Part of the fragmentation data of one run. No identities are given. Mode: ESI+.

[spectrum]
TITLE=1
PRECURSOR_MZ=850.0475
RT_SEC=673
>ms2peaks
195.0069 | 41
245.9359 | 80
264.2684 | 50
299.9243 | 52
339.9459 | 41
550.5238 | 45
675.9749 | 86
807.9997 | 1000
808.9981 | 146
846.5884 | 41
847.5274 | 41
847.5894 | 46
847.6741 | 57
850.0430 | 351

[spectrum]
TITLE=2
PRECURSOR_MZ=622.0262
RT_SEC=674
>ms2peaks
87.0468 | 81
117.0890 | 41
119.0830 | 42
165.0898 | 54
177.0470 | 68
184.0667 | 44
253.2163 | 57
254.2332 | 64
266.1767 | 42
270.2404 | 41
295.2304 | 43
334.2444 | 80
348.2587 | 266
540.0040 | 78
600.4554 | 58
601.4655 | 47
618.4818 | 101
619.3619 | 98
619.4875 | 332
620.4286 | 135
620.4946 | 163
622.0257 | 1000

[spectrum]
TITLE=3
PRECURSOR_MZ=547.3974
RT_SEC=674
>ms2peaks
95.0123 | 32
133.9784 | 34
135.0576 | 35
137.0586 | 52
184.9555 | 31
246.1492 | 26
261.1700 | 26
279.1217 | 34
348.7402 | 32
363.0113 | 27
417.3733 | 31
421.3310 | 514
422.3316 | 59
423.2416 | 29
423.3296 | 32
527.9999 | 68
528.9939 | 32
537.9894 | 26
544.3950 | 33
544.9362 | 41
545.3831 | 33
547.3977 | 1000

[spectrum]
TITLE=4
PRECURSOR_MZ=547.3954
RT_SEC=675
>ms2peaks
119.0847 | 95
130.0904 | 56
133.9702 | 51
137.0592 | 108
145.1018 | 112
157.1213 | 52
175.1085 | 59
183.1146 | 53
183.9505 | 52
204.1447 | 63
209.1299 | 76
216.1790 | 49
225.1575 | 53
411.3615 | 57
417.3803 | 60
421.3278 | 816
422.3296 | 111
448.2002 | 52
521.2903 | 77
544.4092 | 75
544.4517 | 60
547.3998 | 1000

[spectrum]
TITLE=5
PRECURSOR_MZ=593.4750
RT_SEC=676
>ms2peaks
104.0736 | 36
124.1208 | 35
137.0926 | 34
163.0392 | 69
179.1476 | 54
216.1226 | 36
243.2043 | 52
254.1560 | 35
273.2526 | 39
297.2401 | 50
308.1376 | 63
321.2381 | 45
411.3817 | 58
484.3190 | 35
488.2325 | 36
567.2675 | 39
590.4537 | 176
590.5334 | 39
591.3513 | 46
591.4059 | 48
591.4747 | 93
593.4780 | 1000

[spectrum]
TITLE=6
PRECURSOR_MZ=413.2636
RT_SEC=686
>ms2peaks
105.0242 | 81
126.8780 | 95
128.1159 | 75
137.1318 | 92
139.1390 | 106
151.1513 | 78
163.0578 | 126
165.0878 | 73
173.1377 | 198
193.1263 | 78
218.1403 | 78
220.9906 | 73
238.0092 | 92
294.2848 | 78
301.1417 | 84
312.2382 | 78
328.0244 | 81
369.1876 | 89
395.3609 | 73
411.3167 | 151
411.3665 | 137
413.2667 | 1000

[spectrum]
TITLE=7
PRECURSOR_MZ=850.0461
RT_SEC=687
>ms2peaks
168.0716 | 51
184.0701 | 105
221.0968 | 46
265.2762 | 51
271.1337 | 44
412.2685 | 49
413.2716 | 95
414.2969 | 46
416.4078 | 44
461.3236 | 115
462.3291 | 77
466.3824 | 63
469.9685 | 51
563.9708 | 67
675.9819 | 122
708.4474 | 44
807.9981 | 1000
808.9943 | 198
831.6174 | 51
846.5411 | 64
848.4737 | 61
850.0452 | 271

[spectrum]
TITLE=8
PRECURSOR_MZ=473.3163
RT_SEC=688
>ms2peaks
110.0497 | 78
133.1035 | 86
151.1167 | 107
151.9417 | 107
167.0929 | 78
199.0722 | 83
202.1249 | 99
249.0671 | 357
256.1662 | 159
299.2591 | 141
305.1293 | 318
361.1873 | 677
372.4590 | 81
417.2508 | 341
435.2430 | 86
455.2751 | 81
456.2814 | 99
457.3129 | 83
457.7267 | 91
470.3204 | 102
470.7905 | 122
471.3430 | 1000

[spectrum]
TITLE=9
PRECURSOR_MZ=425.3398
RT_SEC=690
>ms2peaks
83.0842 | 214
95.0874 | 156
99.1158 | 99
137.1330 | 227
139.1452 | 121
169.1395 | 99
177.1633 | 134
190.9972 | 96
227.1526 | 105
229.1825 | 112
245.2272 | 109
273.2077 | 112
353.3193 | 118
355.2109 | 109
377.8409 | 115
391.7512 | 109
402.2060 | 105
411.3527 | 131
423.2802 | 105
423.3294 | 201
423.3652 | 182
425.3438 | 1000

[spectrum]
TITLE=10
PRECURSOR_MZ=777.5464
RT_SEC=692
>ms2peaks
117.0333 | 19
145.0300 | 18
177.0553 | 51
184.0728 | 73
337.2556 | 28
365.2666 | 122
367.2641 | 18
391.2798 | 65
392.2829 | 23
435.2014 | 19
435.2664 | 172
436.2721 | 48
437.2760 | 18
462.2906 | 20
480.2688 | 32
491.3677 | 26
693.9890 | 64
694.9957 | 25
774.5988 | 22
775.5190 | 29
775.5860 | 19
777.5491 | 1000

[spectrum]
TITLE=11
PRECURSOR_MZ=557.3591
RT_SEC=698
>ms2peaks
139.0702 | 63
157.1255 | 60
177.0490 | 70
203.1253 | 91
218.1120 | 73
259.1660 | 75
279.2168 | 60
295.0962 | 60
352.1639 | 86
365.1605 | 58
377.1746 | 81
405.2053 | 70
419.2201 | 78
420.2187 | 76
422.7254 | 58
429.3679 | 66
487.3713 | 58
504.4825 | 73
540.3664 | 86
553.8741 | 89
554.4378 | 68
557.3592 | 1000

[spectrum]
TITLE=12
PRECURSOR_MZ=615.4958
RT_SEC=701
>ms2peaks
81.0337 | 120
81.0700 | 142
87.0431 | 161
95.0832 | 131
145.1016 | 139
177.0600 | 175
204.0995 | 254
261.2290 | 257
315.2481 | 104
317.2084 | 131
325.2692 | 164
335.2609 | 197
337.2691 | 290
338.2910 | 120
347.2502 | 188
348.1692 | 109
348.2556 | 235
353.2376 | 145
612.3914 | 238
613.3882 | 128
613.4609 | 229
615.5032 | 1000

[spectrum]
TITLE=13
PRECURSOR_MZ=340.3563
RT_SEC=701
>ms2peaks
80.9495 | 25
88.0756 | 95
113.9557 | 21
115.9641 | 28
137.1249 | 22
146.0301 | 29
168.0125 | 20
189.0024 | 25
202.9838 | 27
211.0579 | 28
211.1667 | 21
219.1324 | 25
241.1835 | 21
265.2396 | 44
298.2995 | 19
310.8064 | 32
319.8789 | 35
320.8952 | 32
338.1089 | 22
338.2845 | 22
338.3527 | 137
340.3552 | 1000

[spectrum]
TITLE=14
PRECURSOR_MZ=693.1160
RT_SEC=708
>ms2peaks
81.0707 | 20
119.0868 | 19
167.0508 | 20
185.1312 | 17
223.0600 | 33
225.0462 | 27
282.2770 | 27
299.2599 | 28
324.2883 | 19
507.0768 | 25
550.5181 | 21
551.5163 | 34
655.1240 | 41
657.1210 | 23
673.5151 | 19
689.4579 | 20
689.4901 | 36
689.5264 | 22
690.1682 | 26
691.4631 | 18
691.5265 | 63
693.1159 | 1000

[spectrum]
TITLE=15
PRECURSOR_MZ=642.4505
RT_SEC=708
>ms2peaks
279.2311 | 41
307.2636 | 47
321.2384 | 388
322.2397 | 56
325.2727 | 161
347.2550 | 1000
348.2567 | 148
349.1643 | 42
472.2824 | 45
624.4454 | 82
639.4653 | 50
640.4104 | 53
640.4561 | 52

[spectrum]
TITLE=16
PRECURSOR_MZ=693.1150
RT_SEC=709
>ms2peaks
169.0993 | 25
181.1219 | 21
282.2764 | 29
313.2806 | 37
344.9821 | 22
355.2741 | 36
357.2772 | 56
481.2922 | 22
490.0591 | 22
507.0725 | 24
550.5140 | 81
552.5079 | 22
553.5469 | 36
655.1223 | 63
674.5018 | 22
690.4319 | 23
690.5145 | 31
690.5684 | 35
691.4534 | 66
691.4985 | 87
691.5339 | 90
693.1146 | 1000

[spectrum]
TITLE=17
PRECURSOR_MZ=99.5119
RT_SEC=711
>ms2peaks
75.0003 | 136
78.9986 | 127
86.9734 | 136
88.0051 | 245
97.0105 | 1000
98.0080 | 150

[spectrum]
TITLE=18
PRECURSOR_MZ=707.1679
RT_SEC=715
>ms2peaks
87.0438 | 151
184.0710 | 203
223.0607 | 120
225.0416 | 98
226.0439 | 96
267.0009 | 54
285.0130 | 83
298.0865 | 55
299.0611 | 200
300.0679 | 92
301.0551 | 64
356.0714 | 85
357.0624 | 107
371.1002 | 83
372.1004 | 94
373.0940 | 86
446.1249 | 53
447.1168 | 89
521.1389 | 54
705.4514 | 60
705.5223 | 54
707.1674 | 1000

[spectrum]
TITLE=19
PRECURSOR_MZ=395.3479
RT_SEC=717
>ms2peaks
77.0440 | 101
115.0768 | 66
133.0959 | 66
145.0952 | 69
147.1142 | 62
151.1146 | 104
175.1461 | 83
178.0631 | 108
189.0042 | 66
195.0655 | 80
213.1203 | 73
262.0244 | 73
263.2634 | 115
279.1168 | 73
349.1870 | 122
353.3339 | 115
369.8431 | 66
378.2824 | 80
393.2901 | 90
393.3101 | 111
393.3773 | 97
395.3470 | 1000

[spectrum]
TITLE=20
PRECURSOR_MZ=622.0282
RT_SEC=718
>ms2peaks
151.1120 | 52
165.0916 | 48
170.9635 | 46
195.1457 | 50
245.9341 | 46
279.2267 | 74
289.9427 | 58
348.2560 | 137
349.2701 | 76
455.9823 | 50
496.8708 | 50
573.3656 | 52
600.4559 | 73
601.4680 | 71
605.4678 | 50
618.4827 | 90
619.3591 | 171
619.4759 | 186
620.1014 | 68
620.3702 | 176
620.4449 | 71
622.0306 | 1000

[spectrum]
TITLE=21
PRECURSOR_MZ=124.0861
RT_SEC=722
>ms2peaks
83.0623 | 55
124.0864 | 1000

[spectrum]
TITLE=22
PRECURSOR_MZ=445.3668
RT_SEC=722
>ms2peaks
85.1015 | 162
93.0695 | 149
97.1010 | 108
123.1154 | 159
137.0656 | 144
139.0743 | 224
140.1511 | 125
149.1318 | 213
163.1453 | 172
177.1594 | 138
179.0694 | 95
193.0843 | 153
202.1004 | 99
231.1379 | 116
289.2857 | 222
307.2994 | 239
308.3035 | 112
417.3694 | 147
427.3522 | 336
443.2934 | 114
443.3212 | 134
445.3689 | 1000

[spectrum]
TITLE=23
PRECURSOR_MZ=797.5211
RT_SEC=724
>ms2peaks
87.0462 | 50
173.0963 | 44
175.1308 | 68
184.0710 | 119
189.0920 | 39
204.1552 | 40
233.1726 | 51
234.1833 | 50
256.2687 | 40
262.1989 | 46
291.2189 | 58
315.2186 | 40
349.2554 | 40
519.2897 | 217
538.5108 | 50
793.4858 | 69
794.5179 | 65
794.5699 | 80
795.4973 | 56
795.5543 | 60
795.6265 | 51
797.5200 | 1000

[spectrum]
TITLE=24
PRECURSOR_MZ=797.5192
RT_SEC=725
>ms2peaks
117.0887 | 75
157.1207 | 45
159.1354 | 50
175.1330 | 92
184.0729 | 110
262.1927 | 67
264.2047 | 39
292.2093 | 40
308.3014 | 33
310.3025 | 39
335.2537 | 39
337.2764 | 38
420.6728 | 34
476.2702 | 32
519.2951 | 114
520.2854 | 40
778.5229 | 42
793.4902 | 82
794.5059 | 140
794.5860 | 41
795.5701 | 110
797.5188 | 1000

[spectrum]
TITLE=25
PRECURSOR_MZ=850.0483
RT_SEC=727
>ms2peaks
184.0714 | 94
204.0821 | 47
245.9376 | 45
387.3096 | 42
431.9459 | 49
543.9507 | 65
675.9816 | 130
807.9977 | 1000
809.0103 | 132
834.6227 | 49
845.5628 | 49
846.5303 | 54
846.5717 | 62
847.5436 | 99
847.5895 | 54
850.0473 | 176

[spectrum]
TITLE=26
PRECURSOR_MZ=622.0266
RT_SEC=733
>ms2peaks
135.1126 | 54
274.9251 | 52
279.1839 | 51
303.2300 | 93
304.2353 | 57
307.2622 | 58
316.2013 | 71
348.2563 | 105
393.9663 | 75
477.9788 | 55
600.4545 | 110
600.5015 | 54
603.4836 | 59
618.4781 | 146
618.5834 | 58
619.1562 | 71
619.3663 | 442
619.4851 | 211
620.3716 | 89
620.4252 | 72
620.5067 | 106
622.0333 | 1000

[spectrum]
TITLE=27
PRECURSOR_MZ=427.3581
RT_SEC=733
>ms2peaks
83.0836 | 213
97.1065 | 273
116.0599 | 220
121.0987 | 193
158.1054 | 173
161.0971 | 213
165.0065 | 247
165.0733 | 327
165.0908 | 1000
166.0946 | 207
177.0871 | 193
191.1097 | 373
205.1239 | 500
254.2476 | 540
259.2462 | 180
319.1819 | 227
346.1055 | 253
398.2158 | 320
400.3516 | 227
409.3532 | 340
425.3391 | 200
427.3561 | 720

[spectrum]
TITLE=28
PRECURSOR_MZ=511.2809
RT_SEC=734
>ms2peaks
115.0698 | 62
139.1128 | 62
142.9386 | 1000
157.1031 | 77
158.9649 | 58
160.9513 | 69
167.0366 | 58
188.1139 | 75
205.0047 | 58
227.1993 | 60
241.0720 | 56
246.1157 | 71
264.2616 | 62
285.1451 | 75
313.2818 | 95
411.2824 | 62
417.3759 | 62
469.3362 | 71
496.4474 | 60
508.5866 | 131
509.5338 | 105
511.2769 | 308

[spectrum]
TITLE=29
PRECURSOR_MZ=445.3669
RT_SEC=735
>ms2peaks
123.0447 | 154
137.0595 | 161
139.0755 | 251
151.0760 | 195
152.1182 | 169
163.0763 | 112
165.0848 | 139
179.0706 | 169
201.0543 | 135
203.1284 | 131
205.1305 | 131
400.3797 | 112
403.3633 | 154
417.3657 | 112
418.3727 | 131
427.3342 | 142
428.3561 | 109
431.8616 | 135
443.2365 | 142
443.3211 | 139
443.3794 | 191
445.3689 | 1000

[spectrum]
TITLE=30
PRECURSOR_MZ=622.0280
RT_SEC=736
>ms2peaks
135.1152 | 77
186.1258 | 52
247.9288 | 50
253.2175 | 74
267.2932 | 53
348.2601 | 144
393.9647 | 51
475.9961 | 71
540.0023 | 67
569.5100 | 53
573.3680 | 79
600.4621 | 75
601.4748 | 53
603.4962 | 58
618.4743 | 159
619.1141 | 79
619.3734 | 246
619.4916 | 278
620.3703 | 91
620.4294 | 63
620.4852 | 98
622.0302 | 1000

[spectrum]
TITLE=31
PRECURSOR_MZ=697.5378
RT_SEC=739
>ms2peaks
117.0900 | 111
123.0451 | 41
147.1210 | 46
171.0119 | 40
177.0484 | 48
309.2330 | 51
323.2549 | 58
359.2839 | 55
381.2306 | 46
403.2240 | 42
410.3507 | 42
413.3119 | 46
496.3349 | 41
497.3435 | 55
502.4998 | 60
657.4609 | 45
675.9562 | 41
694.4312 | 50
694.5768 | 54
695.4694 | 55
695.5402 | 104
697.5409 | 1000

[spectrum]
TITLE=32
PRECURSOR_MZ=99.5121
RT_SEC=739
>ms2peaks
88.0062 | 647
97.0090 | 741
98.0060 | 654
99.5113 | 1000

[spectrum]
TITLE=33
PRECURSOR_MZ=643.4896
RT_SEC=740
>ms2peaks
115.9658 | 67
145.0270 | 85
156.9863 | 49
177.0539 | 120
213.1002 | 53
213.9323 | 109
215.1734 | 52
236.9429 | 76
254.9567 | 243
305.2411 | 53
337.2366 | 193
361.2368 | 87
363.2499 | 59
365.2619 | 65
523.2400 | 54
564.2646 | 68
623.4310 | 53
640.4082 | 256
640.4601 | 209
640.9037 | 121
641.4696 | 393
643.4910 | 1000

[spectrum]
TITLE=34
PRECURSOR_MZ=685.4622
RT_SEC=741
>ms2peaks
117.0933 | 142
118.0871 | 236
145.0835 | 185
184.0718 | 142
225.0514 | 163
264.1587 | 206
299.2545 | 159
319.2258 | 249
355.2650 | 159
360.2609 | 150
521.1706 | 155
544.9006 | 172
547.4789 | 150
597.9465 | 185
635.5032 | 236
649.4689 | 189
665.4871 | 442
666.4933 | 202
681.9433 | 189
682.5002 | 348
682.7764 | 215
683.5119 | 1000

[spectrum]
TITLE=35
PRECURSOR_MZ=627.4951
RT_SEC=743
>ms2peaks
99.0823 | 47
145.0594 | 91
164.9217 | 44
237.2184 | 174
238.2242 | 44
266.2462 | 69
280.2244 | 69
294.2397 | 248
295.2454 | 46
312.2491 | 62
327.2727 | 88
329.2453 | 60
347.2491 | 70
349.2714 | 56
394.3379 | 46
399.2955 | 79
522.4561 | 126
611.4893 | 59
624.4553 | 70
624.5695 | 44
625.4795 | 1000
627.4964 | 912

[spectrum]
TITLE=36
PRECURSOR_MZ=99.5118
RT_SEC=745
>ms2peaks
88.0019 | 461
90.5063 | 205
97.0094 | 1000
99.5139 | 391

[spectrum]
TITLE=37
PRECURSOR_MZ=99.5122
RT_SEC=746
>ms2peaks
97.0094 | 1000
98.0077 | 135

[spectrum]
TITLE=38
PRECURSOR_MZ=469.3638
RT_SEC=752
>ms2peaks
81.9287 | 37
155.0072 | 32
173.0807 | 31
177.0518 | 65
184.1378 | 38
185.0521 | 27
201.0554 | 31
201.1157 | 130
216.0590 | 43
216.1352 | 140
244.2629 | 117
245.2763 | 28
268.2295 | 34
273.1328 | 29
293.0504 | 39
389.0995 | 34
466.4712 | 37
466.5320 | 167
467.5006 | 75
467.5361 | 78
467.8583 | 29
469.3635 | 1000

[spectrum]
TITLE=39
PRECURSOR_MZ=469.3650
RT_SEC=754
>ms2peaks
75.0421 | 18
129.0923 | 23
147.0773 | 18
157.0830 | 21
166.0995 | 23
172.0758 | 32
175.1446 | 24
177.0529 | 20
201.1134 | 68
202.1174 | 36
207.0957 | 44
212.1015 | 20
214.2522 | 20
216.1359 | 177
244.2618 | 206
245.2671 | 35
251.9961 | 22
323.0431 | 27
459.3431 | 22
466.5323 | 115
467.5433 | 85
469.3613 | 1000

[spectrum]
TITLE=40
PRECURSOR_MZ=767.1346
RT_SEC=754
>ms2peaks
87.0467 | 146
145.0917 | 153
167.0524 | 153
177.1438 | 146
182.0109 | 130
184.0744 | 215
267.1575 | 138
319.2385 | 126
369.9957 | 126
419.9974 | 149
484.3643 | 126
729.1568 | 169
731.2807 | 134
750.6076 | 188
763.5067 | 303
763.6445 | 130
764.4973 | 468
764.5819 | 272
765.1700 | 142
765.2571 | 218
765.5428 | 215
767.1328 | 1000

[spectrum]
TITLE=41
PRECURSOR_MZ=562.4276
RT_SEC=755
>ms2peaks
81.0688 | 33
278.1165 | 39
294.1118 | 199
295.1211 | 99
308.1266 | 276
309.1350 | 58
322.1388 | 50
336.1559 | 45
350.1725 | 37
364.1923 | 60
378.2079 | 35
392.2253 | 72
393.2203 | 54
406.2338 | 77
407.2507 | 33
420.2536 | 52
542.4955 | 48
546.3976 | 54
547.3947 | 67
559.3789 | 135
560.4441 | 31
562.4267 | 1000

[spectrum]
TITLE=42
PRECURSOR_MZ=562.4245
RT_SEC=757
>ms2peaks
262.2477 | 28
264.2710 | 46
280.0969 | 27
294.1097 | 96
295.1177 | 64
308.1261 | 192
309.1351 | 51
322.1418 | 47
350.1754 | 48
378.2041 | 63
392.2206 | 45
406.2373 | 34
407.2451 | 32
434.2650 | 40
490.3239 | 28
542.4895 | 32
546.3929 | 29
547.4058 | 31
548.4008 | 26
559.3858 | 77
559.5232 | 26
562.4253 | 1000

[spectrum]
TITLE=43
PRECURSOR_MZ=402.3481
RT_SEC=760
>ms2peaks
85.0996 | 53
91.0542 | 20
121.0959 | 20
136.0479 | 67
137.0589 | 391
138.0646 | 135
138.1026 | 23
151.0472 | 23
163.0743 | 53
177.0567 | 20
177.0899 | 206
179.0727 | 21
234.2349 | 28
247.0543 | 21
305.0426 | 20
307.2401 | 23
309.2032 | 23
352.6745 | 23
373.2932 | 20
379.7164 | 20
400.3200 | 38
402.3490 | 1000

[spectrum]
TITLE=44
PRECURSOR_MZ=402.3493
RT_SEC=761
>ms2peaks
85.1029 | 70
133.0877 | 31
135.0126 | 23
136.0523 | 98
137.0581 | 329
137.9685 | 25
138.0654 | 173
139.1486 | 25
151.0731 | 49
163.0741 | 94
165.0845 | 29
177.0912 | 330
178.0797 | 39
190.8957 | 24
191.0757 | 26
201.0015 | 34
231.1229 | 29
366.2035 | 25
368.2347 | 41
400.2294 | 24
400.3192 | 96
402.3486 | 1000

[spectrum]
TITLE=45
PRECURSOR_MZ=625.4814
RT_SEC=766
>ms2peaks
87.0421 | 40
157.1238 | 19
159.1225 | 19
200.1180 | 16
213.1597 | 17
233.1552 | 16
331.9506 | 34
414.0010 | 19
438.2830 | 16
457.3311 | 23
477.9832 | 25
540.0087 | 21
541.0151 | 21
558.0150 | 19
622.0268 | 227
622.4252 | 41
622.4578 | 25
622.9776 | 21
623.0251 | 34
623.4573 | 35
623.4854 | 37
625.4795 | 1000

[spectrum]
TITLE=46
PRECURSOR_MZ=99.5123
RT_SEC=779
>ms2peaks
87.0023 | 202
88.0033 | 1000
97.0078 | 452

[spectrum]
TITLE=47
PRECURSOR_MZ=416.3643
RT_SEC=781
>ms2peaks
122.0708 | 37
150.0665 | 158
151.0741 | 647
152.0775 | 77
177.0878 | 80
191.1040 | 149
416.3645 | 1000

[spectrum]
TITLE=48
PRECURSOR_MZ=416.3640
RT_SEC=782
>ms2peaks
150.0665 | 158
151.0741 | 741
152.0812 | 71
177.0902 | 37
191.1054 | 151
205.1216 | 34
416.3643 | 1000

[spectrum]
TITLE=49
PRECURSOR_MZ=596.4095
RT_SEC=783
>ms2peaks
173.0835 | 80
188.1079 | 133
204.1006 | 961
205.1028 | 159
310.3108 | 390
311.3156 | 138
322.1424 | 209
323.1526 | 255
327.3349 | 104
334.1399 | 90
348.1575 | 219
362.1753 | 82
376.1996 | 81
378.1995 | 71
444.2490 | 71
458.2684 | 90
512.3127 | 344
513.3192 | 178
593.4862 | 110
593.5974 | 210
594.5911 | 70
596.4100 | 1000

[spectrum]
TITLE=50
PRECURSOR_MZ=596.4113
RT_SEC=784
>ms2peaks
186.0880 | 36
187.0991 | 39
189.0787 | 39
204.1012 | 784
205.1056 | 75
310.3110 | 226
322.1406 | 149
323.1482 | 194
327.3354 | 51
334.1472 | 68
348.1620 | 120
349.1582 | 36
376.1926 | 58
378.2067 | 54
390.2046 | 37
445.2632 | 54
512.3127 | 225
513.3185 | 88
593.4771 | 79
593.5986 | 136
594.5997 | 60
596.4102 | 1000

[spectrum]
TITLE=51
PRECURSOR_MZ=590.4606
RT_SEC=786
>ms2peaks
124.0046 | 42
202.1202 | 109
217.1458 | 61
310.3082 | 71
334.2436 | 75
348.2537 | 73
352.2462 | 63
366.2653 | 72
546.3981 | 61
547.4100 | 42
574.4264 | 564
575.4265 | 242
576.4340 | 67
587.5476 | 1000
588.3958 | 49
588.4344 | 43
588.5513 | 392
588.8901 | 43
590.4562 | 972

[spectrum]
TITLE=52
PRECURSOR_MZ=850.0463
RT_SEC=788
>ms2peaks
227.9282 | 43
240.8748 | 40
243.9394 | 42
258.9604 | 50
315.1208 | 42
319.9342 | 56
349.2748 | 41
451.9596 | 52
461.2626 | 40
495.2922 | 53
523.9597 | 45
675.9769 | 80
683.4933 | 49
805.5390 | 47
807.9987 | 1000
809.0120 | 149
810.0311 | 60
846.5715 | 162
847.2816 | 42
847.5999 | 104
847.6799 | 53
850.0499 | 348

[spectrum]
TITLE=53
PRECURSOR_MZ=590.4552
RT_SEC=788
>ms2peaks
202.1212 | 106
216.1361 | 45
334.2372 | 47
348.2514 | 62
352.2471 | 74
366.2675 | 103
546.3907 | 54
572.4673 | 53
574.4252 | 410
575.4285 | 173
576.4305 | 64
587.5479 | 974
588.4921 | 68
588.5533 | 422
590.4583 | 1000

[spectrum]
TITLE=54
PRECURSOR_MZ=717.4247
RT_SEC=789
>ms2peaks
441.2116 | 77
497.2806 | 1000
498.2816 | 254
499.2841 | 40
715.5197 | 53
717.4258 | 781

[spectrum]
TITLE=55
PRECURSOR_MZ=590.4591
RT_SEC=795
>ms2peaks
294.1134 | 155
295.1223 | 44
308.1284 | 177
309.1321 | 57
310.3074 | 72
313.2733 | 75
322.1387 | 73
339.2870 | 40
348.2554 | 62
352.2480 | 108
366.2672 | 128
367.2726 | 46
378.2059 | 43
392.2231 | 45
574.4194 | 125
575.4245 | 55
576.4361 | 115
577.5180 | 41
587.4951 | 65
587.5456 | 624
588.5507 | 418
590.4559 | 1000

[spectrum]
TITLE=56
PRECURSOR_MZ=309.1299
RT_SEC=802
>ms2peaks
81.0650 | 137
167.0268 | 78
204.8404 | 43
206.1988 | 66
209.1855 | 86
227.9734 | 86
253.1742 | 51
253.2509 | 86
269.0586 | 133
270.2854 | 152
274.1840 | 82
307.1527 | 164
307.2534 | 141
309.1324 | 1000

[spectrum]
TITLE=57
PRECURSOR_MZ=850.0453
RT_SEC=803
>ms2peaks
109.1046 | 51
245.9394 | 50
261.1612 | 43
675.9891 | 79
695.9908 | 90
808.0026 | 1000
808.9971 | 118
809.9992 | 54
846.0802 | 48
846.5563 | 55
847.5907 | 67
850.0574 | 313

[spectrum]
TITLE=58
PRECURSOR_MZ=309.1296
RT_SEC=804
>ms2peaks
82.9312 | 98
95.0846 | 142
107.0873 | 76
123.1135 | 105
164.1470 | 80
167.1796 | 73
178.1024 | 73
183.0977 | 76
261.9189 | 76
265.2621 | 98
279.2131 | 87
289.2613 | 65
297.1753 | 87
307.2039 | 69
309.1294 | 1000

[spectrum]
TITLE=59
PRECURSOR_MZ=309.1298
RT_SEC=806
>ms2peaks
80.9497 | 101
109.1010 | 218
149.1319 | 60
155.1099 | 73
181.0493 | 91
183.1741 | 82
192.9976 | 69
226.0176 | 104
268.2982 | 66
285.8916 | 69
307.2253 | 76
309.1307 | 1000

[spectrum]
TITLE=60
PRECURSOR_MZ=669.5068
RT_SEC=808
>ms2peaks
176.7967 | 57
347.2631 | 61
369.2393 | 75
387.2484 | 152
391.2868 | 116
505.3145 | 63
596.4190 | 61
612.4456 | 84
629.3810 | 169
630.3781 | 57
631.4614 | 145
632.4658 | 76
649.4753 | 69
650.4798 | 65
666.4302 | 64
666.5022 | 64
666.7756 | 119
666.9516 | 73
667.4924 | 632
667.6942 | 87
667.7946 | 87
669.5073 | 1000

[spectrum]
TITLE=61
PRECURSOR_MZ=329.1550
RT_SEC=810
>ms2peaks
90.9776 | 46
111.1171 | 48
115.0746 | 48
121.0932 | 61
148.1246 | 50
153.1279 | 67
199.0566 | 46
212.8743 | 52
213.0247 | 50
235.9138 | 63
240.8702 | 50
245.8732 | 48
246.8987 | 50
263.8885 | 73
281.7646 | 63
281.8985 | 74
284.9108 | 53
289.1480 | 46
300.9605 | 50
327.1792 | 50
327.2224 | 63
329.1552 | 1000

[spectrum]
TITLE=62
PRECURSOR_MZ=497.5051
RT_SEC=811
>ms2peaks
83.0879 | 49
133.0869 | 44
244.2620 | 655
245.2702 | 123
272.2957 | 868
273.2988 | 120
322.2330 | 37
408.2541 | 35
494.5777 | 115
495.5670 | 83
495.8043 | 42
497.5034 | 1000

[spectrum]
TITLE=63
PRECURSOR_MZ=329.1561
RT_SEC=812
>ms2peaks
109.0602 | 97
162.8870 | 78
230.8934 | 88
236.8887 | 91
240.8691 | 68
244.0346 | 75
245.2240 | 71
246.8780 | 65
261.8893 | 65
263.8940 | 149
265.8738 | 71
279.1169 | 78
282.2069 | 78
283.1425 | 110
283.9008 | 123
290.8925 | 71
304.9181 | 78
311.1989 | 71
314.2055 | 75
326.9410 | 91
327.2567 | 78
329.1593 | 1000

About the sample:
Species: Mus musculus
Instrument: maXis
Material: feces
Title: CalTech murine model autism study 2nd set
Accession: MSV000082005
